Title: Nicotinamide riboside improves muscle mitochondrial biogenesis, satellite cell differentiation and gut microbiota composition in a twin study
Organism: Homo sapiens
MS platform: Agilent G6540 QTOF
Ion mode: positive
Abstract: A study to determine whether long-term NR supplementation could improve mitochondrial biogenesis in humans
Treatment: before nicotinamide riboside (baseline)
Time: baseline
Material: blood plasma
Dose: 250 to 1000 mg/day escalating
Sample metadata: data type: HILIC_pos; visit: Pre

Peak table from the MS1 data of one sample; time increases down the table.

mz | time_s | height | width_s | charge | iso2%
688.518 | 5 | 6.4e2 | 14 | - | -
244.264 | 7 | 4.3e2 | 3 | - | -
322.284 | 8 | 1.3e3 | 17 | - | -
325.199 | 8 | 4.3e2 | 3 | - | -
262.252 | 8 | 6.8e2 | 4 | - | -
300.204 | 8 | 6.1e2 | 7 | - | -
572.459 | 8 | 4.7e2 | 4 | - | -
150.111 | 8 | 3.8e2 | 4 | - | -
234.220 | 9 | 5.8e2 | 7 | - | -
172.956 | 9 | 3.8e2 | 9 | - | -
218.078 | 10 | 8.6e2 | 4 | - | -
59.060 | 10 | 5.3e2 | 10 | - | -
204.067 | 10 | 3.8e2 | 9 | - | -
316.320 | 10 | 8.1e2 | 21 | - | -
167.116 | 10 | 6.8e2 | 7 | - | -
319.286 | 10 | 5.0e2 | 7 | - | -
352.317 | 10 | 4.4e2 | 10 | - | -
283.176 | 11 | 8.8e2 | 10 | - | -
352.325 | 11 | 5.9e2 | 7 | - | -
152.100 | 11 | 5.2e2 | 10 | - | -
484.402 | 11 | 5.1e2 | 5 | - | -
410.347 | 11 | 4.2e2 | 8 | - | -
542.452 | 11 | 4.0e2 | 12 | - | -
312.159 | 11 | 7.8e2 | 4 | - | -
440.381 | 11 | 7.0e2 | 12 | - | -
150.075 | 12 | 5.4e2 | 4 | - | -
288.228 | 13 | 6.2e2 | 7 | - | -
280.240 | 13 | 5.6e2 | 7 | - | -
170.126 | 13 | 4.4e2 | 5 | - | -
154.087 | 13 | 3.9e2 | 5 | - | -
262.254 | 13 | 8.5e2 | 8 | - | -
211.141 | 13 | 5.8e2 | 7 | - | -
185.165 | 13 | 5.5e2 | 12 | - | -
169.086 | 13 | 4.8e2 | 9 | - | -
164.142 | 13 | 4.3e2 | 18 | - | -
344.231 | 13 | 4.1e2 | 15 | - | -
306.277 | 14 | 4.5e2 | 12 | - | -
119.089 | 14 | 3.9e2 | 7 | - | -
89.060 | 14 | 3.8e2 | 11 | - | -
421.353 | 15 | 4.0e2 | 13 | - | -
300.200 | 15 | 6.8e2 | 9 | - | -
133.078 | 15 | 5.5e2 | 5 | - | -
124.039 | 16 | 5.3e2 | 6 | - | -
356.075 | 16 | 4.0e2 | 4 | - | -
110.060 | 16 | 5.2e2 | 19 | - | -
372.349 | 16 | 4.6e2 | 8 | - | -
111.056 | 16 | 4.2e2 | 5 | - | -
356.317 | 16 | 3.8e2 | 9 | - | -
277.198 | 17 | 7.1e2 | 15 | - | -
216.195 | 17 | 5.2e2 | 10 | - | -
452.358 | 17 | 4.1e2 | 9 | - | -
145.076 | 18 | 5.4e2 | 16 | - | -
115.087 | 18 | 5.4e2 | 18 | - | -
169.132 | 18 | 4.8e2 | 11 | - | -
472.368 | 18 | 4.4e2 | 5 | - | -
107.070 | 18 | 4.2e2 | 8 | - | -
309.227 | 18 | 3.8e2 | 6 | - | -
197.161 | 18 | 3.8e2 | 7 | - | -
364.144 | 18 | 5.7e2 | 10 | - | -
155.116 | 18 | 5.3e2 | 2 | - | -
226.123 | 18 | 5.3e2 | 9 | - | -
59.060 | 18 | 5.0e2 | 7 | - | -
272.256 | 18 | 4.4e2 | 4 | - | -
257.223 | 19 | 9.4e2 | 16 | - | -
242.222 | 19 | 8.6e2 | 12 | - | -
484.406 | 19 | 5.9e2 | 7 | - | -
167.153 | 19 | 4.1e2 | 9 | - | -
563.465 | 19 | 3.8e2 | 7 | - | -
181.169 | 19 | 7.0e2 | 18 | - | -
224.131 | 19 | 6.7e2 | 7 | - | -
182.987 | 19 | 5.2e2 | 4 | - | -
170.128 | 19 | 4.6e2 | 9 | - | -
167.120 | 19 | 4.2e2 | 4 | - | -
74.096 | 19 | 4.0e2 | 6 | - | -
398.374 | 19 | 4.0e2 | 9 | - | -
385.355 | 20 | 6.7e2 | 10 | - | -
199.180 | 20 | 6.5e2 | 10 | - | -
244.263 | 20 | 5.4e2 | 5 | - | -
350.296 | 20 | 5.4e2 | 4 | - | -
228.231 | 20 | 4.6e2 | 9 | - | -
156.138 | 20 | 3.9e2 | 6 | - | -
688.520 | 21 | 5.5e2 | 6 | - | -
396.356 | 21 | 5.4e2 | 19 | - | -
150.076 | 21 | 4.7e2 | 7 | - | -
423.355 | 21 | 4.7e2 | 2 | - | -
251.185 | 21 | 4.6e2 | 7 | - | -
542.437 | 21 | 3.8e2 | 4 | - | -
168.123 | 21 | 8.6e2 | 11 | - | -
319.282 | 21 | 6.6e2 | 6 | - | -
422.347 | 21 | 4.7e2 | 9 | - | -
172.170 | 21 | 4.5e2 | 8 | - | -
372.345 | 21 | 4.0e2 | 9 | - | -
184.143 | 21 | 3.8e2 | 6 | - | -
628.498 | 22 | 8.9e2 | 10 | - | -
300.204 | 22 | 5.5e2 | 6 | - | -
112.039 | 22 | 5.5e2 | 10 | - | -
239.083 | 22 | 4.2e2 | 2 | - | -
227.173 | 22 | 1.7e3 | 3 | - | -
454.372 | 22 | 7.3e2 | 13 | - | -
200.165 | 22 | 6.3e2 | 2 | - | -
672.522 | 23 | 5.7e2 | 5 | - | -
138.101 | 23 | 4.4e2 | 6 | - | -
680.509 | 23 | 4.2e2 | 13 | - | -
313.328 | 23 | 4.0e2 | 7 | - | -
410.346 | 24 | 7.3e2 | 4 | - | -
356.078 | 24 | 4.1e2 | 5 | - | -
349.292 | 24 | 4.0e2 | 3 | - | -
279.159 | 26 | 2.4e3 | 5 | - | -
501.394 | 26 | 2.0e3 | 5 | - | -
615.489 | 26 | 1.5e3 | 7 | - | -
311.186 | 26 | 1.5e3 | 6 | - | -
754.400 | 27 | 2.2e3 | 2 | - | -
492.318 | 27 | 1.8e3 | 4 | - | -
282.279 | 27 | 2.4e3 | 4 | - | -
520.405 | 27 | 2.1e3 | 2 | - | -
333.300 | 27 | 2.1e3 | 5 | - | -
667.334 | 27 | 2.1e3 | 5 | - | -
610.320 | 27 | 2.0e3 | 5 | - | -
301.215 | 27 | 1.5e3 | 7 | - | -
555.446 | 27 | 1.3e3 | 2 | - | -
303.144 | 28 | 2.5e3 | 2 | - | -
242.212 | 28 | 2.4e3 | 2 | - | -
363.312 | 28 | 2.2e3 | 4 | - | -
600.320 | 28 | 1.7e3 | 2 | - | -
497.422 | 28 | 1.6e3 | 7 | - | -
625.330 | 28 | 1.4e3 | 6 | - | -
572.438 | 28 | 1.4e3 | 5 | - | -
303.232 | 28 | 1.3e3 | 4 | - | -
462.321 | 28 | 1.2e3 | 10 | - | -
178.159 | 29 | 2.1e3 | 4 | - | -
255.159 | 29 | 1.4e3 | 5 | - | -
680.344 | 29 | 1.3e3 | 4 | - | -
150.127 | 29 | 2.3e3 | 4 | - | -
59.049 | 29 | 2.2e3 | 2 | - | -
311.222 | 29 | 1.9e3 | 4 | - | -
644.494 | 29 | 1.7e3 | 4 | - | -
702.531 | 29 | 1.5e3 | 8 | - | -
364.198 | 29 | 1.4e3 | 4 | - | -
752.372 | 30 | 2.5e3 | 6 | 1 | -
378.212 | 30 | 2.2e3 | 2 | - | -
447.310 | 30 | 2.0e3 | 4 | - | -
419.229 | 30 | 1.6e3 | 3 | - | -
834.431 | 30 | 9.9e2 | 4 | - | -
213.145 | 30 | 9.1e2 | 6 | - | -
578.282 | 30 | 2.4e3 | 2 | - | -
276.196 | 30 | 2.0e3 | 12 | - | -
810.411 | 30 | 1.5e3 | 4 | - | -
494.260 | 30 | 1.4e3 | 3 | - | -
508.276 | 30 | 1.2e3 | 4 | - | -
883.439 | 30 | 1.2e3 | 7 | - | -
938.461 | 30 | 9.9e2 | 3 | - | -
152.108 | 30 | 9.9e2 | 2 | - | -
563.215 | 30 | 9.7e2 | 4 | - | -
546.453 | 30 | 8.3e2 | 9 | - | -
566.282 | 31 | 2.2e3 | 2 | - | -
754.383 | 31 | 2.1e3 | 5 | 1 | -
638.337 | 31 | 1.9e3 | 5 | - | -
940.473 | 31 | 1.8e3 | 4 | - | -
1012.497 | 31 | 1.8e3 | 4 | - | -
139.123 | 31 | 1.6e3 | 11 | - | -
708.345 | 31 | 1.6e3 | 3 | - | -
838.411 | 31 | 1.5e3 | 3 | - | -
710.361 | 31 | 1.5e3 | 4 | - | -
428.338 | 31 | 1.4e3 | 10 | - | -
561.289 | 32 | 2.3e3 | 2 | - | -
530.283 | 32 | 2.2e3 | 7 | - | -
194.083 | 32 | 2.1e3 | 2 | - | -
768.397 | 32 | 2.1e3 | 4 | - | -
766.386 | 32 | 1.6e3 | 3 | - | -
1070.535 | 32 | 1.5e3 | 3 | - | -
537.535 | 32 | 1.4e3 | 12 | - | -
114.055 | 32 | 1.2e3 | 10 | - | -
678.329 | 32 | 1.1e3 | 3 | - | -
203.064 | 32 | 9.1e2 | 9 | - | -
342.246 | 32 | 8.8e2 | 4 | - | -
475.217 | 32 | 2.1e3 | 2 | - | -
840.422 | 32 | 2.0e3 | 3 | - | -
898.462 | 32 | 1.9e3 | 4 | 1 | -
882.434 | 32 | 1.8e3 | 5 | - | -
489.234 | 32 | 1.6e3 | 3 | - | -
968.471 | 32 | 1.6e3 | 4 | - | -
896.447 | 32 | 1.4e3 | 3 | - | -
1200.601 | 32 | 1.4e3 | 2 | - | -
826.410 | 32 | 1.4e3 | 3 | - | -
824.407 | 32 | 1.2e3 | 3 | 1 | -
631.239 | 32 | 9.4e2 | 2 | - | -
1098.538 | 32 | 9.3e2 | 3 | - | -
337.143 | 32 | 7.3e2 | 8 | - | -
168.103 | 33 | 2.3e3 | 2 | - | -
1028.524 | 33 | 2.3e3 | 3 | 1 | -
926.458 | 33 | 2.0e3 | 6 | 1 | -
970.487 | 33 | 1.8e3 | 2 | - | -
1014.509 | 33 | 1.8e3 | 4 | 1 | -
230.177 | 33 | 1.6e3 | 5 | - | -
447.314 | 33 | 1.6e3 | 4 | - | -
205.097 | 33 | 1.5e3 | 5 | - | -
1026.512 | 33 | 1.4e3 | 4 | - | -
689.339 | 33 | 1.3e3 | 3 | - | -
243.288 | 33 | 1.3e3 | 12 | - | -
818.415 | 33 | 9.9e2 | 5 | - | -
1013.502 | 33 | 9.5e2 | 9 | - | -
861.422 | 33 | 9.3e2 | 4 | - | -
912.451 | 33 | 9.1e2 | 7 | - | -
355.261 | 33 | 8.9e2 | 4 | - | -
59.060 | 33 | 8.2e2 | 7 | - | -
868.436 | 33 | 8.1e2 | 4 | - | -
954.474 | 33 | 7.4e2 | 6 | - | -
1084.534 | 33 | 7.4e2 | 5 | - | -
226.159 | 33 | 2.5e3 | 7 | - | -
712.344 | 33 | 2.4e3 | 2 | - | -
1158.586 | 33 | 1.6e3 | 3 | 1 | -
1100.546 | 33 | 1.5e3 | 3 | - | -
1056.523 | 33 | 1.5e3 | 4 | 1 | 40
1288.649 | 33 | 1.3e3 | 4 | - | -
1144.572 | 33 | 1.3e3 | 4 | - | -
239.081 | 33 | 1.3e3 | 4 | - | -
739.373 | 33 | 1.1e3 | 4 | - | -
819.408 | 33 | 1.1e3 | 2 | - | -
199.130 | 33 | 1.0e3 | 8 | - | -
854.428 | 33 | 1.0e3 | 6 | - | -
956.478 | 33 | 1.0e3 | 7 | - | -
1143.567 | 33 | 8.0e2 | 7 | - | -
162.127 | 34 | 1.3e3 | 12 | - | -
202.143 | 34 | 1.1e3 | 10 | - | -
243.207 | 34 | 1.1e3 | 5 | - | -
1274.636 | 34 | 1.0e3 | 4 | - | -
955.482 | 34 | 9.1e2 | 5 | - | -
1230.611 | 34 | 8.4e2 | 7 | - | -
984.499 | 34 | 8.2e2 | 3 | - | -
784.397 | 34 | 7.4e2 | 4 | - | -
346.131 | 34 | 7.4e2 | 4 | - | -
948.469 | 34 | 7.4e2 | 7 | - | -
200.129 | 34 | 6.3e2 | 5 | - | -
215.177 | 35 | 1.3e3 | 4 | - | -
928.466 | 35 | 9.2e2 | 4 | - | -
1086.534 | 35 | 8.9e2 | 6 | - | -
97.065 | 35 | 1.3e3 | 2 | - | -
615.243 | 35 | 1.3e3 | 7 | - | -
1116.579 | 35 | 1.0e3 | 2 | - | -
862.435 | 35 | 9.8e2 | 7 | - | -
869.442 | 35 | 9.7e2 | 5 | - | -
914.460 | 35 | 8.4e2 | 4 | - | -
541.452 | 35 | 5.9e2 | 6 | - | -
212.143 | 36 | 1.8e3 | 6 | - | -
155.118 | 36 | 1.1e3 | 5 | - | -
998.491 | 36 | 9.6e2 | 7 | - | -
616.252 | 36 | 9.5e2 | 4 | - | -
133.077 | 36 | 9.2e2 | 3 | - | -
1102.542 | 36 | 8.1e2 | 5 | - | -
140.107 | 37 | 1.5e3 | 2 | - | -
331.129 | 37 | 1.3e3 | 3 | - | -
188.128 | 37 | 1.2e3 | 6 | - | -
259.055 | 37 | 7.7e2 | 3 | - | -
1020.515 | 37 | 7.5e2 | 6 | - | -
237.232 | 37 | 6.7e2 | 7 | - | -
409.373 | 37 | 5.9e2 | 5 | - | -
702.538 | 37 | 5.7e2 | 7 | - | -
184.097 | 37 | 5.5e2 | 5 | - | -
182.191 | 37 | 1.7e3 | 2 | - | -
170.119 | 37 | 1.4e3 | 8 | - | -
999.504 | 37 | 1.1e3 | 4 | 1 | -
934.474 | 37 | 8.9e2 | 4 | - | -
316.322 | 37 | 8.3e2 | 5 | - | -
899.451 | 37 | 8.1e2 | 4 | - | -
1085.538 | 37 | 7.8e2 | 4 | - | -
262.253 | 37 | 6.8e2 | 5 | - | -
280.236 | 37 | 6.4e2 | 4 | - | -
419.314 | 37 | 5.8e2 | 4 | - | -
195.187 | 37 | 5.7e2 | 4 | - | -
991.994 | 37 | 5.3e2 | 4 | 2 | -
700.571 | 38 | 2.3e3 | 2 | - | -
103.955 | 38 | 2.3e3 | 4 | - | -
125.107 | 38 | 2.2e3 | 12 | - | -
105.954 | 38 | 1.5e3 | 4 | - | -
206.082 | 38 | 1.3e3 | 4 | - | -
372.222 | 38 | 1.2e3 | 5 | - | -
1000.007 | 38 | 6.2e2 | 3 | 2 | -
679.512 | 38 | 5.7e2 | 6 | - | -
154.086 | 38 | 2.2e3 | 2 | - | -
168.103 | 38 | 2.0e3 | 3 | - | -
156.103 | 38 | 1.8e3 | 3 | - | -
649.248 | 38 | 1.0e3 | 2 | - | -
1064.530 | 38 | 6.7e2 | 3 | 2 | -
913.462 | 38 | 6.4e2 | 6 | - | -
957.480 | 38 | 6.3e2 | 6 | - | -
1057.531 | 38 | 6.2e2 | 4 | - | -
672.530 | 38 | 6.1e2 | 3 | - | -
898.669 | 39 | 1.7e3 | 2 | - | -
599.249 | 39 | 1.6e3 | 5 | - | -
172.133 | 39 | 1.3e3 | 10 | - | -
226.216 | 39 | 1.3e3 | 4 | - | -
285.298 | 39 | 1.0e3 | 10 | - | -
978.503 | 39 | 7.6e2 | 2 | - | -
971.490 | 39 | 7.5e2 | 4 | - | -
1129.566 | 39 | 6.5e2 | 4 | - | -
710.207 | 39 | 6.4e2 | 6 | - | -
1128.555 | 39 | 5.5e2 | 5 | - | -
154.159 | 40 | 1.1e3 | 4 | - | -
166.063 | 41 | 1.4e3 | 3 | - | -
829.613 | 41 | 9.8e2 | 4 | - | -
425.346 | 42 | 2.3e3 | 4 | - | -
496.339 | 42 | 7.8e2 | 4 | - | -
422.327 | 43 | 2.4e3 | 2 | - | -
690.541 | 43 | 1.6e3 | 2 | - | -
388.255 | 43 | 1.6e3 | 2 | - | -
688.524 | 43 | 5.4e2 | 5 | - | -
316.213 | 43 | 2.3e3 | 4 | - | -
848.647 | 43 | 1.0e3 | 6 | - | -
133.086 | 43 | 7.4e2 | 2 | - | -
852.609 | 43 | 5.3e2 | 4 | - | -
826.596 | 44 | 2.3e3 | 5 | 1 | -
168.123 | 44 | 2.2e3 | 3 | - | -
196.170 | 44 | 1.3e3 | 2 | - | -
160.097 | 44 | 1.1e3 | 3 | - | -
89.060 | 44 | 7.7e2 | 8 | - | -
172.134 | 44 | 2.2e3 | 2 | - | -
213.099 | 44 | 1.9e3 | 7 | - | -
599.391 | 44 | 1.7e3 | 2 | 1 | -
206.139 | 44 | 1.4e3 | 2 | - | -
1549.114 | 44 | 1.4e3 | 3 | - | -
658.510 | 44 | 1.0e3 | 40 | - | -
182.155 | 44 | 1.0e3 | 2 | - | -
848.553 | 44 | 6.5e2 | 9 | - | -
214.105 | 44 | 6.4e2 | 4 | - | -
1522.090 | 45 | 2.2e3 | 3 | 1 | -
1525.108 | 45 | 2.0e3 | 3 | - | -
300.201 | 45 | 1.3e3 | 4 | - | -
390.264 | 45 | 1.3e3 | 2 | - | -
703.544 | 45 | 8.2e2 | 3 | - | -
123.116 | 46 | 1.8e3 | 2 | - | -
820.524 | 46 | 1.4e3 | 9 | 1 | -
739.511 | 46 | 1.1e3 | 3 | - | -
1498.084 | 46 | 1.0e3 | 4 | 1 | -
170.154 | 46 | 9.1e2 | 6 | - | -
282.280 | 46 | 8.0e2 | 18 | - | -
210.134 | 46 | 6.6e2 | 5 | - | -
436.235 | 46 | 6.3e2 | 13 | - | -
150.128 | 46 | 1.1e3 | 6 | - | -
828.550 | 46 | 8.7e2 | 10 | - | -
126.128 | 46 | 7.6e2 | 4 | - | -
312.159 | 46 | 7.5e2 | 12 | - | -
333.299 | 46 | 6.4e2 | 13 | - | -
533.443 | 46 | 5.6e2 | 14 | - | -
164.074 | 47 | 2.3e3 | 2 | - | -
139.050 | 47 | 1.1e3 | 4 | - | -
227.153 | 47 | 8.5e2 | 6 | - | -
230.176 | 47 | 6.4e2 | 8 | - | -
243.133 | 47 | 5.7e2 | 5 | - | -
192.139 | 48 | 1.8e3 | 6 | - | -
515.413 | 48 | 1.7e3 | 18 | - | -
288.290 | 48 | 1.7e3 | 12 | - | -
824.559 | 48 | 9.4e2 | 7 | 1 | -
441.787 | 48 | 8.6e2 | 5 | - | -
168.067 | 48 | 7.0e2 | 5 | - | -
532.439 | 48 | 1.7e3 | 16 | - | -
664.457 | 48 | 1.6e3 | 18 | 1 | -
452.229 | 48 | 1.6e3 | 4 | - | -
844.524 | 48 | 9.7e2 | 9 | - | -
351.329 | 48 | 7.6e2 | 6 | - | -
714.508 | 48 | 7.6e2 | 3 | - | -
172.098 | 48 | 6.8e2 | 5 | - | -
391.283 | 49 | 8.5e2 | 21 | - | -
364.249 | 49 | 8.4e2 | 6 | - | -
157.135 | 49 | 6.5e2 | 7 | - | -
385.349 | 49 | 6.3e2 | 16 | - | -
229.198 | 49 | 6.0e2 | 9 | - | -
337.141 | 49 | 5.3e2 | 4 | - | -
193.141 | 49 | 5.3e2 | 6 | - | -
386.290 | 49 | 2.5e3 | 5 | 1 | -
923.012 | 49 | 2.4e3 | 19 | - | -
266.223 | 49 | 1.0e3 | 3 | - | -
257.176 | 49 | 9.7e2 | 4 | - | -
199.129 | 49 | 8.4e2 | 10 | - | -
716.347 | 49 | 7.4e2 | 5 | - | -
175.095 | 49 | 5.8e2 | 6 | - | -
214.182 | 49 | 5.7e2 | 21 | - | -
846.536 | 49 | 5.6e2 | 8 | - | -
599.248 | 49 | 5.2e2 | 5 | - | -
251.156 | 49 | 4.7e2 | 7 | - | -
633.255 | 50 | 1.6e3 | 7 | 1 | -
128.071 | 50 | 1.2e3 | 4 | - | -
322.286 | 50 | 7.2e2 | 13 | - | -
272.228 | 50 | 5.6e2 | 2 | - | -
309.297 | 50 | 4.2e2 | 7 | - | -
490.353 | 51 | 2.2e3 | 6 | 1 | -
682.365 | 51 | 1.9e3 | 3 | 1 | -
516.417 | 51 | 8.0e2 | 11 | - | -
738.515 | 51 | 7.0e2 | 6 | - | -
319.128 | 51 | 5.7e2 | 3 | - | -
337.146 | 51 | 5.0e2 | 3 | - | -
384.274 | 51 | 1.1e3 | 6 | - | -
255.161 | 51 | 7.4e2 | 3 | - | -
466.358 | 51 | 6.9e2 | 4 | - | -
399.356 | 51 | 6.5e2 | 3 | - | -
585.475 | 51 | 6.1e2 | 8 | - | -
209.161 | 51 | 5.7e2 | 7 | - | -
182.154 | 51 | 4.8e2 | 5 | - | -
178.160 | 51 | 4.8e2 | 4 | - | -
616.252 | 51 | 4.0e2 | 6 | - | -
172.134 | 52 | 2.3e3 | 3 | - | -
